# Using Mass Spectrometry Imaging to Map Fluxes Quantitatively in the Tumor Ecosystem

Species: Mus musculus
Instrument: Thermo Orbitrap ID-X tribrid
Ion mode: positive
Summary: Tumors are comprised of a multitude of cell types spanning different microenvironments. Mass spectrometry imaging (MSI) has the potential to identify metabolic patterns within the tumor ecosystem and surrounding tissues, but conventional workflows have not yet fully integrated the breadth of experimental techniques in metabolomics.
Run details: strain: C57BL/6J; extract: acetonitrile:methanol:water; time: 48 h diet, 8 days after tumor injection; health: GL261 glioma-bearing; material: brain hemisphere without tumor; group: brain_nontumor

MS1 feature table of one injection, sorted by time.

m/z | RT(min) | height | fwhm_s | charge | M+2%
171.113 | 6.89 | 6.4e4 | 139 | - | -
127.073 | 6.89 | 4.4e4 | 11 | - | -
116.143 | 6.89 | 3.9e4 | 56 | - | -
497.142 | 6.89 | 3.3e4 | 7 | - | -
104.037 | 6.89 | 2.7e4 | 135 | - | -
279.129 | 6.89 | 2.5e4 | 9 | - | -
498.145 | 6.89 | 2.3e4 | 7 | - | -
190.107 | 6.89 | 2.1e4 | 13 | - | -
496.138 | 6.89 | 2.1e4 | 7 | - | -
228.111 | 6.89 | 2.0e4 | 7 | - | -
112.051 | 6.89 | 2.0e4 | 22 | - | -
157.010 | 6.89 | 1.9e4 | 9 | - | -
160.079 | 6.89 | 1.9e4 | 6 | - | -
93.045 | 6.89 | 1.8e4 | 11 | - | -
121.966 | 6.89 | 1.8e4 | 26 | - | -
511.097 | 6.89 | 1.7e4 | 9 | - | -
234.077 | 6.89 | 1.7e4 | 18 | - | -
495.135 | 6.89 | 1.5e4 | 7 | - | -
309.129 | 6.89 | 1.3e4 | 7 | - | -
325.106 | 6.89 | 1.3e4 | 7 | - | -
88.076 | 6.89 | 1.0e4 | 24 | - | -
494.131 | 6.89 | 9.5e3 | 7 | - | -
246.156 | 6.89 | 9.2e3 | 9 | - | -
253.008 | 6.89 | 8.6e3 | 7 | - | -
226.180 | 6.89 | 8.6e3 | 7 | - | -
276.119 | 6.89 | 8.3e3 | 11 | - | -
177.104 | 6.89 | 6.4e3 | 9 | - | -
277.122 | 6.89 | 6.2e3 | 7 | - | -
240.142 | 6.89 | 6.2e3 | 15 | - | -
198.123 | 6.89 | 6.1e3 | 15 | - | -
276.144 | 6.89 | 5.5e3 | 26 | - | -
113.107 | 6.89 | 5.1e3 | 18 | - | -
333.334 | 6.89 | 5.0e3 | 30 | - | -
109.076 | 6.89 | 4.7e3 | 28 | - | -
82.048 | 6.89 | 4.0e3 | 54 | - | -
249.096 | 6.92 | 2.8e4 | 9 | - | -
564.093 | 6.92 | 1.7e4 | 11 | - | -
582.061 | 6.92 | 1.0e4 | 7 | - | -
569.109 | 6.92 | 9.5e3 | 9 | - | -
284.053 | 6.92 | 8.6e3 | 15 | - | -
252.106 | 6.92 | 5.2e3 | 7 | - | -
126.066 | 6.92 | 4.1e3 | 97 | - | -
565.096 | 6.95 | 7.3e4 | 11 | 1 | 15
160.080 | 6.95 | 4.3e4 | 8 | - | -
563.089 | 6.95 | 1.6e4 | 9 | - | -
159.075 | 6.95 | 1.6e4 | 13 | - | -
113.071 | 6.95 | 1.2e4 | 9 | - | -
568.106 | 6.95 | 9.7e3 | 9 | - | -
162.086 | 6.95 | 6.6e3 | 7 | - | -
74.096 | 6.95 | 6.4e3 | 11 | - | -
162.113 | 6.95 | 5.7e3 | 11 | - | -
152.056 | 6.95 | 5.5e3 | 13 | - | -
114.055 | 6.95 | 5.2e3 | 13 | - | -
129.102 | 6.95 | 3.2e3 | 15 | - | -
177.106 | 6.98 | 4.7e4 | 9 | 1 | 17
166.086 | 6.98 | 2.8e4 | 11 | 1 | -
136.062 | 6.98 | 2.6e4 | 11 | - | -
130.159 | 6.98 | 2.3e4 | 69 | - | -
176.971 | 6.98 | 2.1e4 | 9 | - | -
178.993 | 6.98 | 1.8e4 | 8 | - | -
570.113 | 6.98 | 1.6e4 | 11 | - | -
115.087 | 6.98 | 1.2e4 | 13 | - | -
70.065 | 6.98 | 8.9e3 | 11 | - | -
72.081 | 6.98 | 8.2e3 | 13 | - | -
587.078 | 6.98 | 8.1e3 | 9 | - | -
135.029 | 6.98 | 5.8e3 | 9 | - | -
245.062 | 6.98 | 5.7e3 | 8 | - | -
89.115 | 6.98 | 5.2e3 | 11 | - | -
89.023 | 6.98 | 3.8e3 | 8 | - | -
616.116 | 7.01 | 4.5e4 | 10 | 1 | 19
282.156 | 7.01 | 3.1e4 | 8 | - | -
280.149 | 7.01 | 2.7e4 | 8 | - | -
614.109 | 7.01 | 2.4e4 | 10 | - | -
281.153 | 7.01 | 2.2e4 | 10 | - | -
279.146 | 7.01 | 1.5e4 | 8 | - | -
613.106 | 7.01 | 1.3e4 | 8 | - | -
87.055 | 7.01 | 1.3e4 | 8 | - | -
213.073 | 7.01 | 1.2e4 | 17 | - | -
116.071 | 7.01 | 1.1e4 | 29 | - | -
622.136 | 7.01 | 1.1e4 | 10 | - | -
621.132 | 7.01 | 9.6e3 | 10 | - | -
624.143 | 7.01 | 8.4e3 | 8 | - | -
630.071 | 7.01 | 8.2e3 | 8 | - | -
148.060 | 7.01 | 7.5e3 | 24 | - | -
126.022 | 7.01 | 7.4e3 | 13 | - | -
619.126 | 7.01 | 7.3e3 | 8 | - | -
170.092 | 7.01 | 6.7e3 | 8 | - | -
665.582 | 7.01 | 6.2e3 | 21 | - | -
262.103 | 7.01 | 6.1e3 | 13 | - | -
319.064 | 7.01 | 5.9e3 | 8 | - | -
262.140 | 7.01 | 5.4e3 | 11 | - | -
160.097 | 7.01 | 5.2e3 | 64 | - | -
96.044 | 7.01 | 5.2e3 | 30 | - | -
172.116 | 7.01 | 5.0e3 | 106 | - | -
276.196 | 7.01 | 4.2e3 | 17 | - | -
97.076 | 7.01 | 3.1e3 | 15 | - | -
114.066 | 7.04 | 6.1e4 | 37 | - | -
608.089 | 7.04 | 4.3e4 | 10 | 1 | 22
137.044 | 7.04 | 3.4e4 | 8 | - | -
212.043 | 7.04 | 3.1e4 | 10 | - | -
105.045 | 7.04 | 3.0e4 | 129 | - | -
204.087 | 7.04 | 2.3e4 | 10 | - | -
371.036 | 7.04 | 2.3e4 | 8 | - | -
615.113 | 7.04 | 2.2e4 | 10 | - | -
212.114 | 7.04 | 1.7e4 | 10 | - | -
103.131 | 7.04 | 1.5e4 | 24 | - | -
336.140 | 7.04 | 1.3e4 | 10 | - | -
210.107 | 7.04 | 1.1e4 | 10 | - | -
620.129 | 7.04 | 9.4e3 | 11 | - | -
612.102 | 7.04 | 9.0e3 | 10 | - | -
188.070 | 7.04 | 7.9e3 | 125 | - | -
623.139 | 7.04 | 7.6e3 | 10 | - | -
89.060 | 7.04 | 7.3e3 | 15 | - | -
235.092 | 7.04 | 6.8e3 | 10 | - | -
241.031 | 7.04 | 6.7e3 | 11 | - | -
132.102 | 7.04 | 6.1e3 | 43 | - | -
149.023 | 7.04 | 4.0e3 | 21 | - | -
761.588 | 7.04 | 4.0e3 | 8 | - | -
354.071 | 7.08 | 6.6e4 | 11 | 1 | 29
137.045 | 7.08 | 4.2e4 | 11 | - | -
80.049 | 7.08 | 2.8e4 | 70 | - | -
142.024 | 7.08 | 2.6e4 | 11 | - | -
353.068 | 7.08 | 1.8e4 | 10 | - | -
93.045 | 7.08 | 1.8e4 | 10 | - | -
93.040 | 7.08 | 1.6e4 | 11 | - | -
615.155 | 7.08 | 1.4e4 | 10 | - | -
352.065 | 7.08 | 1.4e4 | 10 | - | -
140.056 | 7.08 | 9.5e3 | 10 | - | -
148.072 | 7.08 | 8.2e3 | 8 | - | -
130.086 | 7.08 | 5.4e3 | 49 | - | -
179.048 | 7.08 | 2.7e3 | 13 | - | -
241.130 | 7.11 | 6.5e4 | 11 | 1 | 16
490.074 | 7.11 | 1.8e4 | 9 | - | -
223.119 | 7.11 | 1.5e4 | 13 | - | -
495.090 | 7.11 | 8.1e3 | 8 | - | -
123.080 | 7.11 | 6.6e3 | 49 | - | -
654.771 | 7.11 | 6.3e3 | 13 | - | -
206.154 | 7.11 | 5.6e3 | 64 | - | -
556.793 | 7.11 | 4.5e3 | 13 | - | -
178.123 | 7.11 | 2.9e3 | 19 | - | -
136.062 | 7.14 | 5.0e4 | 6 | 1 | -
336.894 | 7.14 | 4.7e4 | 17 | - | -
245.143 | 7.14 | 2.3e4 | 13 | - | -
157.080 | 7.14 | 1.3e4 | 15 | - | -
121.086 | 7.14 | 1.1e4 | 28 | - | -
244.140 | 7.14 | 1.1e4 | 11 | - | -
481.885 | 7.14 | 1.0e4 | 13 | - | -
123.100 | 7.14 | 1.0e4 | 13 | - | -
433.887 | 7.14 | 6.8e3 | 11 | - | -
245.042 | 7.14 | 6.4e3 | 8 | - | -
120.966 | 7.14 | 5.5e3 | 22 | - | -
227.132 | 7.14 | 4.8e3 | 10 | - | -
193.133 | 7.14 | 4.2e3 | 15 | - | -
203.183 | 7.14 | 3.2e3 | 13 | - | -
112.076 | 7.14 | 3.0e3 | 13 | - | -
459.903 | 7.17 | 5.9e4 | 13 | - | -
416.861 | 7.17 | 5.1e4 | 13 | - | -
156.075 | 7.17 | 3.5e4 | 15 | - | -
502.945 | 7.17 | 2.5e4 | 11 | - | -
147.076 | 7.17 | 1.3e4 | 9 | - | -
424.065 | 7.17 | 1.3e4 | 9 | - | -
337.980 | 7.17 | 1.1e4 | 9 | - | -
196.961 | 7.17 | 9.3e3 | 8 | - | -
438.842 | 7.17 | 9.2e3 | 13 | - | -
305.027 | 7.17 | 8.1e3 | 17 | - | -
89.115 | 7.17 | 8.1e3 | 21 | - | -
557.880 | 7.17 | 7.1e3 | 13 | - | -
261.985 | 7.17 | 6.9e3 | 11 | - | -
116.011 | 7.17 | 6.8e3 | 9 | - | -
655.856 | 7.17 | 5.8e3 | 9 | - | -
172.072 | 7.17 | 5.6e3 | 11 | - | -
92.032 | 7.17 | 5.0e3 | 72 | - | -
336.888 | 7.17 | 4.0e3 | 9 | - | -
365.207 | 7.17 | 2.9e3 | 15 | - | -
431.047 | 7.20 | 6.6e4 | 9 | - | -
569.056 | 7.20 | 5.4e4 | 9 | 1 | -
164.008 | 7.20 | 3.0e4 | 17 | - | -
79.041 | 7.20 | 2.9e4 | 15 | - | -
121.966 | 7.20 | 2.3e4 | 28 | - | -
574.073 | 7.20 | 2.2e4 | 9 | 1 | 18
247.129 | 7.20 | 1.3e4 | 9 | - | -
238.149 | 7.20 | 1.3e4 | 11 | - | -
239.153 | 7.20 | 1.3e4 | 13 | - | -
241.159 | 7.20 | 1.3e4 | 11 | - | -
240.156 | 7.20 | 1.3e4 | 11 | - | -
215.103 | 7.20 | 1.3e4 | 11 | - | -
240.003 | 7.20 | 9.0e3 | 13 | - | -
237.146 | 7.20 | 7.8e3 | 9 | - | -
514.838 | 7.20 | 6.7e3 | 9 | - | -
455.035 | 7.20 | 6.4e3 | 13 | - | -
283.040 | 7.20 | 6.2e3 | 9 | - | -
600.922 | 7.20 | 6.1e3 | 11 | - | -
435.957 | 7.20 | 5.9e3 | 7 | - | -
572.065 | 7.20 | 5.3e3 | 9 | - | -
239.149 | 7.20 | 3.7e3 | 7 | - | -
317.990 | 7.20 | 3.5e3 | 13 | - | -
257.149 | 7.20 | 2.7e3 | 13 | - | -
379.936 | 7.23 | 3.8e4 | 19 | - | -
436.063 | 7.23 | 3.4e4 | 9 | 1 | -
81.044 | 7.23 | 3.1e4 | 13 | - | -
232.125 | 7.23 | 1.3e4 | 7 | - | -
251.142 | 7.23 | 1.1e4 | 9 | - | -
599.836 | 7.23 | 1.0e4 | 15 | - | -
236.143 | 7.23 | 7.2e3 | 13 | - | -
639.125 | 7.23 | 6.6e3 | 15 | - | -
241.155 | 7.23 | 5.6e3 | 88 | - | -
567.970 | 7.23 | 5.2e3 | 9 | - | -
250.139 | 7.23 | 5.1e3 | 7 | - | -
97.028 | 7.23 | 5.0e3 | 7 | - | -
163.133 | 7.23 | 4.8e3 | 87 | - | -
526.013 | 7.23 | 4.6e3 | 7 | - | -
337.893 | 7.23 | 3.8e3 | 7 | - | -
143.028 | 7.23 | 3.7e3 | 15 | - | -
218.943 | 7.23 | 3.2e3 | 11 | - | -
191.091 | 7.23 | 3.2e3 | 9 | - | -
214.087 | 7.23 | 3.2e3 | 11 | - | -
450.019 | 7.26 | 1.6e4 | 13 | - | -
338.084 | 7.26 | 1.4e4 | 7 | - | -
335.074 | 7.26 | 1.0e4 | 11 | - | -
384.150 | 7.26 | 6.7e3 | 13 | - | -
433.040 | 7.26 | 6.6e3 | 9 | - | -
476.827 | 7.26 | 5.3e3 | 21 | - | -
108.068 | 7.26 | 4.0e3 | 30 | - | -
248.088 | 7.26 | 3.4e3 | 9 | - | -
524.927 | 7.26 | 3.4e3 | 11 | - | -
156.102 | 7.26 | 2.6e3 | 21 | - | -
112.050 | 7.30 | 2.9e4 | 13 | - | -
198.096 | 7.30 | 2.3e4 | 6 | - | -
146.117 | 7.30 | 2.1e4 | 9 | - | -
132.057 | 7.30 | 1.6e4 | 15 | - | -
358.876 | 7.30 | 1.1e4 | 21 | - | -
86.060 | 7.30 | 7.2e3 | 13 | - | -
439.903 | 7.30 | 7.1e3 | 21 | - | -
100.076 | 7.30 | 6.5e3 | 13 | - | -
519.870 | 7.30 | 6.5e3 | 17 | - | -
86.051 | 7.30 | 5.8e3 | 13 | - | -
203.139 | 7.30 | 5.6e3 | 56 | - | -
126.055 | 7.30 | 4.7e3 | 40 | - | -
299.970 | 7.33 | 3.0e4 | 22 | - | -
401.918 | 7.33 | 1.5e4 | 15 | - | -
87.054 | 7.33 | 1.1e4 | 11 | - | -
103.075 | 7.33 | 8.7e3 | 26 | - | -
198.097 | 7.36 | 5.9e4 | 7 | - | -
338.076 | 7.36 | 5.5e4 | 9 | - | -
148.122 | 7.36 | 3.3e4 | 11 | - | -
216.087 | 7.36 | 2.9e4 | 9 | - | -
311.101 | 7.36 | 2.8e4 | 21 | - | -
89.051 | 7.36 | 2.8e4 | 15 | - | -
341.086 | 7.36 | 2.4e4 | 7 | - | -
314.111 | 7.36 | 2.2e4 | 21 | - | -
190.107 | 7.36 | 2.2e4 | 17 | - | -
147.121 | 7.36 | 1.9e4 | 7 | - | -
236.123 | 7.36 | 1.6e4 | 11 | - | -
734.570 | 7.36 | 1.5e4 | 19 | 1 | -
256.928 | 7.36 | 1.4e4 | 13 | - | -
321.952 | 7.36 | 1.1e4 | 17 | - | -
422.979 | 7.36 | 1.1e4 | 21 | - | -
760.585 | 7.36 | 1.1e4 | 22 | 1 | -
145.134 | 7.36 | 9.7e3 | 21 | - | -
396.861 | 7.36 | 9.7e3 | 15 | - | -
150.067 | 7.36 | 9.6e3 | 9 | - | -
86.096 | 7.36 | 9.4e3 | 11 | - | -
116.071 | 7.36 | 8.3e3 | 21 | - | -
115.087 | 7.36 | 7.0e3 | 13 | - | -
74.096 | 7.36 | 6.9e3 | 15 | - | -
380.858 | 7.36 | 6.4e3 | 23 | - | -
106.077 | 7.36 | 6.4e3 | 11 | - | -
124.087 | 7.36 | 6.3e3 | 40 | - | -
788.617 | 7.36 | 5.6e3 | 26 | - | -
418.843 | 7.36 | 5.4e3 | 11 | - | -
293.084 | 7.36 | 4.8e3 | 9 | - | -
284.080 | 7.36 | 4.7e3 | 13 | - | -
118.123 | 7.36 | 4.4e3 | 55 | - | -
343.012 | 7.36 | 4.4e3 | 22 | - | -
359.937 | 7.36 | 4.3e3 | 13 | - | -
383.116 | 7.39 | 6.4e4 | 11 | 1 | -
262.051 | 7.39 | 4.5e4 | 17 | 1 | -
312.104 | 7.39 | 4.5e4 | 17 | - | -
308.091 | 7.39 | 4.0e4 | 19 | - | -
445.161 | 7.39 | 2.6e4 | 7 | - | -
237.127 | 7.39 | 2.3e4 | 9 | 1 | 23
158.154 | 7.39 | 2.2e4 | 15 | - | -
173.478 | 7.39 | 2.1e4 | 6 | - | -
444.157 | 7.39 | 2.0e4 | 7 | - | -
442.150 | 7.39 | 1.7e4 | 9 | - | -
447.167 | 7.39 | 1.6e4 | 9 | 1 | -
443.154 | 7.39 | 1.5e4 | 9 | - | -
316.895 | 7.39 | 1.5e4 | 9 | - | -
446.164 | 7.39 | 1.5e4 | 9 | - | -
310.098 | 7.39 | 1.4e4 | 19 | - | -
441.147 | 7.39 | 1.2e4 | 9 | - | -
209.073 | 7.39 | 1.1e4 | 9 | - | -
170.092 | 7.39 | 1.1e4 | 15 | - | -
440.144 | 7.39 | 1.0e4 | 7 | - | -
87.044 | 7.39 | 9.8e3 | 20 | - | -
278.910 | 7.39 | 9.5e3 | 15 | - | -
289.039 | 7.39 | 9.3e3 | 9 | - | -
176.961 | 7.39 | 9.1e3 | 7 | - | -
120.066 | 7.39 | 9.0e3 | 28 | - | -
281.030 | 7.39 | 8.8e3 | 9 | - | -
220.004 | 7.39 | 8.2e3 | 21 | - | -
219.027 | 7.39 | 7.3e3 | 9 | - | -
283.019 | 7.39 | 7.2e3 | 11 | - | -
316.904 | 7.39 | 7.1e3 | 32 | - | -
145.985 | 7.39 | 7.0e3 | 36 | - | -
220.100 | 7.39 | 6.5e3 | 7 | - | -
182.190 | 7.39 | 6.3e3 | 23 | - | -
365.010 | 7.39 | 5.4e3 | 7 | - | -
461.885 | 7.39 | 5.2e3 | 15 | - | -
249.046 | 7.39 | 5.1e3 | 7 | - | -
313.102 | 7.39 | 4.8e3 | 34 | - | -
240.136 | 7.39 | 4.7e3 | 9 | - | -
356.887 | 7.39 | 4.4e3 | 17 | - | -
126.091 | 7.39 | 3.4e3 | 15 | - | -
80.024 | 7.39 | 3.4e3 | 40 | - | -
195.088 | 7.39 | 3.2e3 | 15 | - | -
127.050 | 7.39 | 3.1e3 | 21 | - | -
88.067 | 7.39 | 3.0e3 | 9 | - | -
389.136 | 7.42 | 8.9e3 | 11 | - | -
286.029 | 7.42 | 4.4e3 | 11 | - | -
137.055 | 7.42 | 4.3e3 | 13 | - | -
259.113 | 7.42 | 3.1e3 | 17 | - | -
134.063 | 7.45 | 7.5e4 | 15 | 1 | -
151.090 | 7.45 | 5.7e4 | 11 | - | -
150.087 | 7.45 | 4.9e4 | 26 | - | -
153.077 | 7.45 | 4.5e4 | 15 | - | -
152.074 | 7.45 | 2.9e4 | 6 | - | -
90.055 | 7.45 | 2.6e4 | 11 | - | -
107.081 | 7.45 | 2.3e4 | 9 | - | -
151.071 | 7.45 | 2.2e4 | 15 | - | -
88.058 | 7.45 | 2.1e4 | 17 | - | -
106.077 | 7.45 | 1.7e4 | 6 | - | -
90.073 | 7.45 | 1.5e4 | 6 | - | -
131.053 | 7.45 | 1.2e4 | 13 | - | -
562.155 | 7.45 | 1.1e4 | 11 | - | -
277.053 | 7.45 | 7.7e3 | 13 | - | -
106.068 | 7.45 | 4.4e3 | 13 | - | -
129.102 | 7.45 | 2.0e3 | 13 | - | -
127.073 | 7.48 | 4.2e4 | 128 | - | -
112.051 | 7.48 | 2.9e4 | 10 | - | -
346.041 | 7.48 | 2.2e4 | 10 | - | -
731.606 | 7.48 | 1.3e4 | 17 | 1 | -
93.045 | 7.48 | 1.3e4 | 11 | - | -
469.050 | 7.48 | 1.1e4 | 10 | - | -
123.964 | 7.48 | 1.1e4 | 38 | - | -
104.069 | 7.48 | 1.0e4 | 57 | - | -
455.095 | 7.48 | 1.0e4 | 11 | - | -
285.121 | 7.48 | 9.3e3 | 29 | - | -
123.100 | 7.48 | 9.1e3 | 37 | - | -
88.076 | 7.48 | 9.0e3 | 15 | - | -
332.086 | 7.48 | 8.7e3 | 11 | - | -
456.098 | 7.48 | 7.9e3 | 13 | - | -
86.060 | 7.48 | 7.2e3 | 13 | - | -
333.089 | 7.48 | 6.6e3 | 9 | - | -
86.096 | 7.48 | 6.6e3 | 8 | - | -
454.091 | 7.48 | 6.3e3 | 11 | - | -
453.088 | 7.48 | 6.2e3 | 10 | - | -
74.096 | 7.48 | 6.2e3 | 13 | - | -
331.082 | 7.48 | 5.8e3 | 15 | - | -
89.115 | 7.48 | 5.4e3 | 13 | - | -
330.079 | 7.48 | 5.3e3 | 10 | - | -
588.087 | 7.48 | 5.1e3 | 8 | - | -
139.050 | 7.48 | 5.1e3 | 110 | - | -
191.091 | 7.48 | 4.2e3 | 33 | - | -
125.071 | 7.48 | 3.9e3 | 116 | - | -
481.116 | 7.48 | 3.9e3 | 9 | - | -
440.825 | 7.48 | 3.3e3 | 12 | - | -
128.082 | 7.48 | 2.8e3 | 27 | - | -
142.948 | 7.51 | 1.3e4 | 13 | - | -
95.060 | 7.51 | 1.1e4 | 34 | - | -
300.892 | 7.51 | 9.8e3 | 19 | - | -
132.102 | 7.51 | 9.5e3 | 46 | - | -
145.134 | 7.51 | 9.0e3 | 13 | - | -
115.087 | 7.51 | 7.7e3 | 19 | - | -
338.886 | 7.51 | 5.9e3 | 17 | - | -
99.055 | 7.51 | 5.9e3 | 15 | - | -
570.250 | 7.51 | 4.2e3 | 11 | - | -
276.921 | 7.51 | 4.2e3 | 15 | - | -
151.087 | 7.51 | 3.0e3 | 32 | - | -
185.990 | 7.51 | 2.4e3 | 10 | - | -
399.145 | 7.55 | 4.6e4 | 15 | 1 | 8
404.161 | 7.55 | 2.0e4 | 12 | 1 | 20
138.091 | 7.55 | 2.0e4 | 39 | - | -
233.145 | 7.55 | 2.0e4 | 12 | - | -
84.081 | 7.55 | 6.9e3 | 10 | - | -
103.075 | 7.55 | 6.6e3 | 19 | - | -
403.158 | 7.55 | 5.2e3 | 14 | - | -
360.858 | 7.55 | 5.1e3 | 8 | - | -
262.907 | 7.55 | 3.6e3 | 10 | - | -
322.873 | 7.55 | 3.5e3 | 8 | - | -
329.157 | 7.55 | 2.2e3 | 12 | - | -
116.071 | 7.58 | 8.6e3 | 41 | - | -
115.050 | 7.58 | 3.3e3 | 27 | - | -
228.196 | 7.58 | 3.1e3 | 21 | - | -
243.026 | 7.58 | 3.1e3 | 19 | - | -
235.913 | 7.58 | 3.0e3 | 19 | - | -
407.171 | 7.58 | 2.3e3 | 8 | - | -
233.146 | 7.61 | 6.4e4 | 8 | - | -
88.111 | 7.61 | 3.4e4 | 10 | - | -
81.044 | 7.61 | 2.4e4 | 29 | - | -
